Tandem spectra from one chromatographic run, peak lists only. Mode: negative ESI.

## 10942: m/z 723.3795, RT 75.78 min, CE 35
strong (>30%): 678.1419 679.3434
medium (5-30%): 397.3511 697.2048
weak (<5%): 398.2822 399.3311 503.1881 622.0056 669.3565

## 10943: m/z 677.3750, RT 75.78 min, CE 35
strong (>30%): 397.1738 398.2366
medium (5-30%): 235.1985 287.2473 305.1643 306.0586 415.2397 416.2872
weak (<5%): 664.2958

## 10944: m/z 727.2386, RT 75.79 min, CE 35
strong (>30%): 501.2172 551.2983 552.3409
medium (5-30%): 341.2560 353.2476 371.1325 395.3048 457.3585 502.2272 515.3578 519.3168 520.4119 533.1854 537.2446 681.1333 683.2969 709.2160 710.4507

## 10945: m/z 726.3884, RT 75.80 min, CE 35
strong (>30%): 679.2756
medium (5-30%): 678.0612 680.3035
weak (<5%): 399.2307 446.1982 697.2997

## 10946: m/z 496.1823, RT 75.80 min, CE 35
strong (>30%): 174.9717
medium (5-30%): 175.9688 295.1983 316.3675 387.4234 434.5309 452.9643
weak (<5%): 289.1529 330.3135 372.4533 417.7052 461.3569 469.5517 478.6662

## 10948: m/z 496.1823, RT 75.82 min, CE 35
strong (>30%): 175.0419
medium (5-30%): 289.2401
weak (<5%): 231.0819 329.2928 433.2214 449.2546

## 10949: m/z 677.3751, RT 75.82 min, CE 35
strong (>30%): 397.1856 398.2343
medium (5-30%): 235.1773 306.1474 415.2825 416.2786
weak (<5%): 253.0074 280.1920 287.0030 305.1338

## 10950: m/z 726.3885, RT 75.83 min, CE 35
strong (>30%): 679.2730 680.3282
medium (5-30%): 678.4139 697.3356
weak (<5%): 398.1445 399.2422 677.2697 698.3845

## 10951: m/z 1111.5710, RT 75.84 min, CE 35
strong (>30%): 394.7115 615.2999 881.3766 906.7494 960.5229 964.4055 972.9526 1015.1658 1041.5505 1065.1018 1067.6138 1075.5703
medium (5-30%): 685.0626 787.2579 973.5835

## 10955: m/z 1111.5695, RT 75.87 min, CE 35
strong (>30%): 578.6815 819.6135 903.5703 946.3480 991.4666 1093.7482
medium (5-30%): 853.6486 1051.1143

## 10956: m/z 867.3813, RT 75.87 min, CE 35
strong (>30%): 341.1352 389.2720 517.5060 579.6453 642.3568 676.9517 760.2079 775.5432 779.0197 820.3499 821.3530 830.4849 847.9990 848.8420
medium (5-30%): 470.3822 536.4670 708.2065 822.2419

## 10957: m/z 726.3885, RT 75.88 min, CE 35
strong (>30%): 679.1976
medium (5-30%): 677.2480 680.3424 697.3632
weak (<5%): 464.0633 475.4387 503.2720 698.4190

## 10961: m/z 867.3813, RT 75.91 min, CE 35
strong (>30%): 592.4562 605.1595 629.5695 684.9716 691.2406 848.6422 849.7208
medium (5-30%): 308.2361 309.2440 555.6208 609.5974 615.5438 715.4133 821.3041 822.3277 823.1949 823.9174 831.3436

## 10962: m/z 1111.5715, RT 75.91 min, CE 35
strong (>30%): 750.8797 762.6934 817.3898 921.8433 973.5115 1050.7083 1067.7017
medium (5-30%): 887.5431

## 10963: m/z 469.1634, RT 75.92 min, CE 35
strong (>30%): 174.9603
weak (<5%): 329.3039

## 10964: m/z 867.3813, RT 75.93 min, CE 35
strong (>30%): 307.3411 433.2852 474.1218 501.3163 550.2262 556.5025 644.8091 661.4323 695.5909 704.1855 716.2747 726.4263 775.9381 779.4836 808.0124 836.7225
medium (5-30%): 515.5315 679.8219

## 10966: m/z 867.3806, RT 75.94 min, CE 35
strong (>30%): 290.0915 331.1470 405.2145 411.2642 432.9371 486.2479 489.0964 545.3132 599.2026 635.7170 651.3774 691.4629 717.4468 747.4167 753.3345 767.6213 849.3450
medium (5-30%): 344.9759

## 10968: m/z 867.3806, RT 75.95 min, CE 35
strong (>30%): 356.1811 357.1775 373.0252 390.3066 405.3859 433.7704 453.4825 494.6873 501.3153 555.1878 625.8157 691.1981 731.6523 821.7706 823.0160 849.1586 849.8682
medium (5-30%): 807.2456

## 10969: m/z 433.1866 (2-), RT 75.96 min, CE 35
strong (>30%): 158.9722 185.0906 235.1403 315.3619 317.2410 329.2382 343.2654 371.3536 373.2169 389.3156 405.3918 415.3796
medium (5-30%): 174.9675 289.3648 309.3210 341.2478 353.3201 403.1801

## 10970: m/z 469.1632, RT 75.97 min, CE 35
strong (>30%): 174.9728
weak (<5%): 329.2900

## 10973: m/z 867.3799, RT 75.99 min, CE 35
strong (>30%): 433.1259 461.3932 714.2268 747.2660 763.1796 849.2097
medium (5-30%): 525.5053 563.8389 584.7845 609.6816 621.3382 691.1971 703.2877 745.7983 748.5843 789.2001 821.3511 822.3775

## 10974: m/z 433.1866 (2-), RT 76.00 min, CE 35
strong (>30%): 159.0502 185.0120 315.3784 317.2662 329.2757 361.2048 371.2531 389.3893 405.0927 415.3238
medium (5-30%): 263.1083 289.2624 309.3229 314.5924 327.2997 341.3795 343.3101 373.2750

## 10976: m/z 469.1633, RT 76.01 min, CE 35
strong (>30%): 174.9371
weak (<5%): 329.3167

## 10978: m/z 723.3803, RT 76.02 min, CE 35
strong (>30%): 677.2609
medium (5-30%): 397.2885

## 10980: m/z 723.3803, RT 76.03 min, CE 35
strong (>30%): 677.2897 678.2763
medium (5-30%): 368.1385 393.2852 397.2892 418.1046 466.1822 697.5385 701.6942
weak (<5%): 636.5096 680.2216

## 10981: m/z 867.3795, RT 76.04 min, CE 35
strong (>30%): 388.4697 435.0165 451.5430 807.0798 825.2708 851.1790
medium (5-30%): 354.4103 477.1884 505.5226 532.2267 581.5623 611.0502 808.3248 809.4064

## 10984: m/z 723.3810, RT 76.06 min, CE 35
strong (>30%): 397.2725 409.6747 481.1178 677.2654
medium (5-30%): 552.4116 603.6357 645.0775 679.4916

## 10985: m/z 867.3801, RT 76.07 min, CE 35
strong (>30%): 693.8240 851.2311 854.4628
medium (5-30%): 336.0622 417.0490 433.1741 621.8201 679.3154 707.4279 715.6286 791.2540

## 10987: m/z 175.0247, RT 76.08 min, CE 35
strong (>30%): 114.8763
medium (5-30%): 70.9530 112.9960
weak (<5%): 84.9771 131.0160

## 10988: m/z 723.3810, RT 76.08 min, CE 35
strong (>30%): 255.9598 366.1354 393.3442 404.2913 465.9892 678.3808 691.8369 706.5521
medium (5-30%): 257.1970 367.1986 412.0682 430.3698 484.5565 531.1658 535.0903 556.7299 594.2883 710.5045

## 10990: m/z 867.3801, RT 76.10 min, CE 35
strong (>30%): 565.6566 611.5706 705.6337 851.6112
medium (5-30%): 435.0820 674.4603 693.7779 837.4398

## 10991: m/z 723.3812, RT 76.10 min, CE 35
strong (>30%): 256.2969 466.1896 542.5356 601.2287 677.2863 679.4545
medium (5-30%): 247.1331 361.3981 397.2046 660.2664 703.5240 705.3353

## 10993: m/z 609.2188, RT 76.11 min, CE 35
strong (>30%): 367.3210 499.2263
medium (5-30%): 174.8987 339.2260 352.1960 397.3770 447.3928 474.4059 481.5394 487.0412 501.4971 531.4285 563.7424 573.6250 590.9014
weak (<5%): 374.1097 416.0228 485.2963

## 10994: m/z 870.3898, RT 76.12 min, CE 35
strong (>30%): 277.1255 279.1556 297.2549 360.3546 435.2249 483.1285 486.2170 672.4120 744.5276 763.7141 770.7030 798.5880 809.9338 838.7417 851.6693
medium (5-30%): 802.9034 826.3624 855.3668

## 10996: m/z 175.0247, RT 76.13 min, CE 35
strong (>30%): 114.8983
medium (5-30%): 70.9694 112.9868
weak (<5%): 84.9797 100.8930

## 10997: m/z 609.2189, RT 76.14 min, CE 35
strong (>30%): 367.2015
medium (5-30%): 174.9854 341.4126 431.1125 565.3214
weak (<5%): 254.1141 270.1617 445.3649 461.3875 564.6214

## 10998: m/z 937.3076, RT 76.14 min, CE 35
strong (>30%): 625.3089 773.2292 817.1682
medium (5-30%): 461.2892 611.2657 623.3055 653.1491 679.2521 745.3774
weak (<5%): 609.3139 639.2789 799.4634

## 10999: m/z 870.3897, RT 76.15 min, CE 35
strong (>30%): 293.3609 434.4580 435.2828 457.7115 475.6982 486.4659 512.3737 537.4683 555.6995 634.0290 662.4780 694.7723 782.7990 792.8354 812.2422 826.7150 842.8163 853.3347

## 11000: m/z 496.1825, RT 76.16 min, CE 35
strong (>30%): 175.0352
medium (5-30%): 176.0390 289.3385
weak (<5%): 176.9489 432.9336 453.0194

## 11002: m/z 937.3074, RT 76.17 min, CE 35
strong (>30%): 625.2538 773.2610 817.1523
medium (5-30%): 461.2186 609.1870 611.3145 623.3404 639.2293 653.0977 679.2559 745.3179
weak (<5%): 581.3794 799.2381

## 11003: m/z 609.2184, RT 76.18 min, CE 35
strong (>30%): 367.1815
medium (5-30%): 397.1122 463.3787 471.1098 497.6660 565.6972 594.3945
weak (<5%): 229.0657 242.9174 357.3651 455.3422 489.2227 591.1946

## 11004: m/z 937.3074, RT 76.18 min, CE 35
strong (>30%): 625.2861 626.2540 817.2089
medium (5-30%): 461.2263 462.3317 581.2821 611.3422 623.3249 639.2781 653.0157 679.2914 680.2997 745.3201 746.3327 773.2996 774.3707 818.2797
weak (<5%): 654.2165

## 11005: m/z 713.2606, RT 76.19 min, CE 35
strong (>30%): 505.2747 537.3174
medium (5-30%): 297.1295 369.2285 519.3533 523.1660 698.3506
weak (<5%): 311.3141 383.3106 506.2935 538.4562 551.2123

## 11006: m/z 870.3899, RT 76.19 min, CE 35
strong (>30%): 316.1334 433.4865 482.8459 568.0785 633.2045 734.0238 751.0389 826.3821 856.5002
medium (5-30%): 262.2329 352.3853 435.6511 436.3341 565.2446 679.1614 697.2712 706.5264 834.3027

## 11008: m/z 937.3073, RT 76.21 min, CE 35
strong (>30%): 625.2671 773.2160 817.2770
medium (5-30%): 461.2802 623.3561 639.3649 653.2051 679.3442 745.3715
weak (<5%): 581.2397 609.4515 611.3403

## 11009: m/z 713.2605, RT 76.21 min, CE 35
strong (>30%): 505.2695 537.3137
medium (5-30%): 369.3323 383.3391 519.2935 523.3522 551.4325 698.3702
weak (<5%): 297.1268 311.2198

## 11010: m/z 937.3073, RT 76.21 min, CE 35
strong (>30%): 625.3140 626.3234 773.2493 817.1741
medium (5-30%): 461.2465 462.2576 609.1715 611.3021 623.2284 624.7044 639.2621 653.1970 679.2874 680.2712 745.2911 746.3218 774.3278 818.2173

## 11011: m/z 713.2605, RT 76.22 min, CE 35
strong (>30%): 505.2683 537.3058 538.4135
medium (5-30%): 311.0877 369.1780 370.3035 383.3167 506.2985 519.2897 520.3762 523.3757 698.2532
weak (<5%): 207.1217 297.1453 551.3813 699.3772

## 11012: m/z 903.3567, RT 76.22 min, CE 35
strong (>30%): 572.8416 741.4576 827.3788 843.0424 859.5901
medium (5-30%): 858.8992 867.1107 875.3721 888.9084 900.4404
weak (<5%): 617.2017

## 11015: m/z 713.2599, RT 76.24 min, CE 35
strong (>30%): 505.2776 537.3149
medium (5-30%): 369.2843 383.2028 519.2963 523.3676 551.4240 698.3756
weak (<5%): 311.1348

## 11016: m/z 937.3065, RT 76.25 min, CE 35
strong (>30%): 625.2675 626.2654 817.2015
medium (5-30%): 461.2156 623.2982 639.3139 653.1275 679.2526 680.2394 745.2762 746.3399 773.2595 774.2856 818.1803
weak (<5%): 462.3355 581.3177 609.1401 611.3353

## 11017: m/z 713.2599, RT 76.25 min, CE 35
strong (>30%): 505.2873 537.3343 538.3802
medium (5-30%): 369.1838 506.3108 519.2806 520.3277 523.2953 698.3012
weak (<5%): 207.0362 297.2592 311.2185 370.2429 383.1210 551.3945 699.4326

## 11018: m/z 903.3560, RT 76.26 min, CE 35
strong (>30%): 341.0729 451.0333 481.3370 661.4616 765.2701 787.4018 789.9293 859.2385 872.4105 873.1447 886.2952
medium (5-30%): 275.1259 708.7807 766.7389 843.1536 871.5212 875.5131 884.3665

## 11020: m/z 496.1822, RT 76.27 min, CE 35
strong (>30%): 175.0247
medium (5-30%): 329.2679 372.7701

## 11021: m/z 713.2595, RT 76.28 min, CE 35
strong (>30%): 505.3165 506.2952 537.3104 538.3312
medium (5-30%): 311.1664 369.1285 383.2485 519.3317 520.3619 523.3653 698.4112 699.3326
weak (<5%): 207.1327 297.2051 370.2353 524.3428 551.3972

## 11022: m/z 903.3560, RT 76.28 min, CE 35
strong (>30%): 416.8896 469.3354 573.3781 723.4551 755.2361 843.3477 859.6182 885.2851 888.0761
medium (5-30%): 401.3801 679.4109 684.8923 732.9008 807.5347 840.1515 855.1767 867.0674 870.5473

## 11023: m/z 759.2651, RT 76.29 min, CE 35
strong (>30%): 325.3276
weak (<5%): 491.8030 712.7700 740.8441

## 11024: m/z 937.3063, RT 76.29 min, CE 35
strong (>30%): 625.3027 626.2773 627.2916 774.2625 818.2598 819.2781
medium (5-30%): 461.2128 462.2391 612.2712 624.5207 640.3326 680.3128 681.3495 746.3441 747.3723 773.3689 775.3306 817.5732

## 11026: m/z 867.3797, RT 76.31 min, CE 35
strong (>30%): 432.9993 751.1722 849.3823
medium (5-30%): 260.9908 353.2886 357.3018 405.2715 471.3249 477.5044 507.1047 529.5180 546.4621 597.1946 603.3680 621.4990 691.1700 798.9580 838.2354

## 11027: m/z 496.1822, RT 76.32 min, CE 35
strong (>30%): 175.0035
medium (5-30%): 373.1311
weak (<5%): 288.9445 329.3391 433.1900

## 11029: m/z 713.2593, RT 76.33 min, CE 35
strong (>30%): 505.2878 506.2950 537.3959 538.3416
medium (5-30%): 297.1111 369.2450 370.2641 507.2808 519.5311 520.3140 524.2993 539.3781 552.3550 699.2983
weak (<5%): 311.1663 521.3223 523.2738

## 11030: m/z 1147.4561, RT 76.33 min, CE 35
strong (>30%): 803.2067 839.9353 846.3308 873.4208 1008.1307 1009.1676 1027.4547 1085.3457
medium (5-30%): 539.4359 666.9192 707.6003 773.2880 833.8376 855.6375 951.3627 967.0663 1110.3447

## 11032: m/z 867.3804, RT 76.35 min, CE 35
strong (>30%): 433.0437 536.3555 581.6208 629.4332 691.1105 698.6465 736.5226 779.1514 798.3302 823.1765 830.6926 848.7119 852.5545
medium (5-30%): 503.5359 663.6696 667.3972 701.6833 802.7242

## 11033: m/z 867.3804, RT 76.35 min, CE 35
strong (>30%): 307.3623 328.3105 433.1852 488.3673 595.5391 612.5048 652.3042 711.7284 725.4667 748.5386 752.3226 808.5260 823.6235 835.7585 849.4312 850.2103 851.3412
medium (5-30%): 713.4623

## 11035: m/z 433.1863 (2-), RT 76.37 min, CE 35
strong (>30%): 159.0883 185.0478 315.1993 317.2569 329.1812 371.3154 373.0258 389.1871 415.2427
medium (5-30%): 153.0044 234.9373 287.1968 313.3388 327.2305 341.2376 343.3779 386.8892 405.2907

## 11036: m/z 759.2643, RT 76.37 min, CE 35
strong (>30%): 325.2011
medium (5-30%): 225.1696 257.1595 323.1408 411.2139 412.3782 485.4505 613.4960 621.5670 623.4016 672.3398 715.5314 740.6413 741.3832
weak (<5%): 357.0895 647.6429 658.4966 671.4304

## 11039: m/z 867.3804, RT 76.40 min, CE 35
strong (>30%): 505.4110 591.4290 609.5613 676.4251 714.9083 823.1772
medium (5-30%): 301.9650 540.9545 543.6336 579.4411 621.2737 691.2892 703.1528 713.5681 766.5786 779.0828 799.1359 849.1048

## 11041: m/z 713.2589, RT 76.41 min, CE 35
strong (>30%): 505.3340 506.2792 537.3272 538.3258 539.2891
medium (5-30%): 369.3447 370.3184 384.3009 507.3147 519.2552 520.3420 521.3333 524.3588 552.3381 699.4153
weak (<5%): 297.2601 383.2463 523.2958

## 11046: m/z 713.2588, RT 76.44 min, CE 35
strong (>30%): 505.2220 506.2626 537.3323 538.3558
medium (5-30%): 297.2368 311.1280 369.2444 370.2041 371.1415 507.3172 519.2609 520.3338 523.2538 524.4722 539.3215 552.3925 699.4634
weak (<5%): 521.4105

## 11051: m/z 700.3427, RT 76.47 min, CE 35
strong (>30%): 254.1650 272.1754 427.4540
medium (5-30%): 209.9570 273.2313 308.1867 496.5315 571.3691 656.3101 681.7838 682.4723
weak (<5%): 227.9883 326.0324 488.4937 610.3726 626.0197 654.5696 664.5091

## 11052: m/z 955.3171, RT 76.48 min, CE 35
strong (>30%): 803.3566 835.2240
medium (5-30%): 463.2013 491.2067 683.2807 773.2777 816.2631 817.2836
weak (<5%): 545.3095 653.1678

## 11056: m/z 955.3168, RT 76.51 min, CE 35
strong (>30%): 803.2764 835.2177
medium (5-30%): 463.1970 491.3203 545.2510 683.2440 773.3956 816.2032 817.2136
weak (<5%): 653.0956 681.0027 772.7843 791.1970 815.4799

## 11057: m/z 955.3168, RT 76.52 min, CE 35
strong (>30%): 803.2742 804.2274 835.1821 836.3513
medium (5-30%): 463.1345 464.1862 491.2449 492.3146 683.2216 684.1207 773.2396 774.1688 818.4440 938.3885
weak (<5%): 327.1555 461.2500 545.2611 792.3477

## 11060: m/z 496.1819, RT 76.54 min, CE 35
strong (>30%): 175.0495
medium (5-30%): 176.0125 279.1198 417.4107
weak (<5%): 163.0762 314.3719 373.3482 388.9980 405.3257 408.9769 434.2264 478.5426

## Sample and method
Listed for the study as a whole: Petroselinum crispum, blank sample
MS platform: LTQ-FT (Thermo Fisher Scientific)
Sample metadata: tissue: root; cultivar: Paramount; organism: Petroselinum crispum; treatment: cultivation shelf grown, 34S labeled
Data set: LC-MS analysis of parsley
Repository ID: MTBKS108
